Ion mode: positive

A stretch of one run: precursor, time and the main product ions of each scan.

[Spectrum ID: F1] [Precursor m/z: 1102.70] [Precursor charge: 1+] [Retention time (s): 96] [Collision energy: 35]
|ProductMz|norm. int.|
|:-:|:-:|
|485.37|244|
|486.30|197|
|647.28|295|
|648.30|291|
|665.25|999|
|666.28|799|
|892.30|130|
|1044.43|220|
|1083.55|166|
|1084.56|430|
$$$$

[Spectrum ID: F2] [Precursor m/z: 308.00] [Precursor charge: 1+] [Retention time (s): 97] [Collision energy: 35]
|ProductMz|norm. int.|
|:-:|:-:|
|174.99|84|
|180.09|31|
|202.08|261|
|208.16|63|
|209.22|94|
|237.99|35|
|244.03|827|
|245.07|125|
|266.00|521|
|280.02|999|
$$$$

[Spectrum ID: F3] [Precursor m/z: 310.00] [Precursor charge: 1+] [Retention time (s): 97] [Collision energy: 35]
|ProductMz|norm. int.|
|:-:|:-:|
|176.98|69|
|202.04|105|
|204.01|192|
|244.08|300|
|245.29|129|
|246.08|570|
|247.18|71|
|267.90|532|
|281.12|70|
|282.05|999|
$$$$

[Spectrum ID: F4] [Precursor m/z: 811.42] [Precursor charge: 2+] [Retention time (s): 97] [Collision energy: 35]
|ProductMz|norm. int.|
|:-:|:-:|
|666.46|92|
|680.18|506|
|680.95|154|
|722.77|138|
|736.78|999|
|737.54|216|
|788.27|166|
|793.65|114|
|1165.56|148|
|1222.61|89|
$$$$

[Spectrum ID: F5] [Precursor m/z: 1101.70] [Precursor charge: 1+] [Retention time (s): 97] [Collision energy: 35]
|ProductMz|norm. int.|
|:-:|:-:|
|339.18|50|
|485.28|173|
|486.30|62|
|607.32|97|
|647.26|283|
|665.26|999|
|892.22|78|
|970.49|55|
|1043.40|185|
|1083.57|275|
$$$$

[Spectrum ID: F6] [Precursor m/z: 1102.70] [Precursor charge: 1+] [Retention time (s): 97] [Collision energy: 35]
|ProductMz|norm. int.|
|:-:|:-:|
|485.31|219|
|486.25|236|
|647.27|268|
|648.32|285|
|665.32|935|
|666.38|999|
|892.47|137|
|1044.48|207|
|1083.66|133|
|1084.68|444|
$$$$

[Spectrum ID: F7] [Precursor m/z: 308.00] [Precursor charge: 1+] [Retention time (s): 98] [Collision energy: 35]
|ProductMz|norm. int.|
|:-:|:-:|
|174.95|78|
|180.10|28|
|202.08|303|
|208.09|70|
|209.10|94|
|237.92|23|
|243.98|879|
|245.08|119|
|266.01|538|
|280.05|999|
$$$$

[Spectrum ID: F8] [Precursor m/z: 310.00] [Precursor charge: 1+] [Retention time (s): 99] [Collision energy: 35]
|ProductMz|norm. int.|
|:-:|:-:|
|202.06|77|
|204.04|145|
|208.18|49|
|209.18|50|
|244.02|234|
|245.09|86|
|246.04|521|
|247.06|96|
|267.95|485|
|281.97|999|
$$$$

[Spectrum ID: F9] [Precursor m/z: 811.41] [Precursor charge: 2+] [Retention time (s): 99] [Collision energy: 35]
|ProductMz|norm. int.|
|:-:|:-:|
|666.20|132|
|680.13|592|
|681.03|117|
|722.72|135|
|736.65|999|
|737.50|259|
|788.13|206|
|1065.47|78|
|1164.57|155|
|1165.56|129|
$$$$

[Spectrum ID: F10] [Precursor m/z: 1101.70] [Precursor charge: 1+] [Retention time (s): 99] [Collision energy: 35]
|ProductMz|norm. int.|
|:-:|:-:|
|485.33|178|
|486.35|89|
|607.23|98|
|647.31|289|
|665.23|999|
|891.49|73|
|892.38|52|
|970.51|60|
|1043.49|180|
|1083.55|296|
$$$$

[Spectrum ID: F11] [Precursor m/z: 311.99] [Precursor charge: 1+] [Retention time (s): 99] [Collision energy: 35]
|ProductMz|norm. int.|
|:-:|:-:|
|177.02|58|
|204.03|175|
|206.07|86|
|210.10|48|
|245.99|587|
|247.05|124|
|248.04|306|
|249.15|46|
|269.87|517|
|283.95|999|
$$$$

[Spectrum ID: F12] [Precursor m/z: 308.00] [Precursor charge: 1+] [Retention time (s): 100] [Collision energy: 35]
|ProductMz|norm. int.|
|:-:|:-:|
|175.03|79|
|180.18|42|
|202.08|256|
|208.09|51|
|209.12|98|
|223.03|26|
|244.05|787|
|245.05|110|
|265.93|503|
|280.02|999|
$$$$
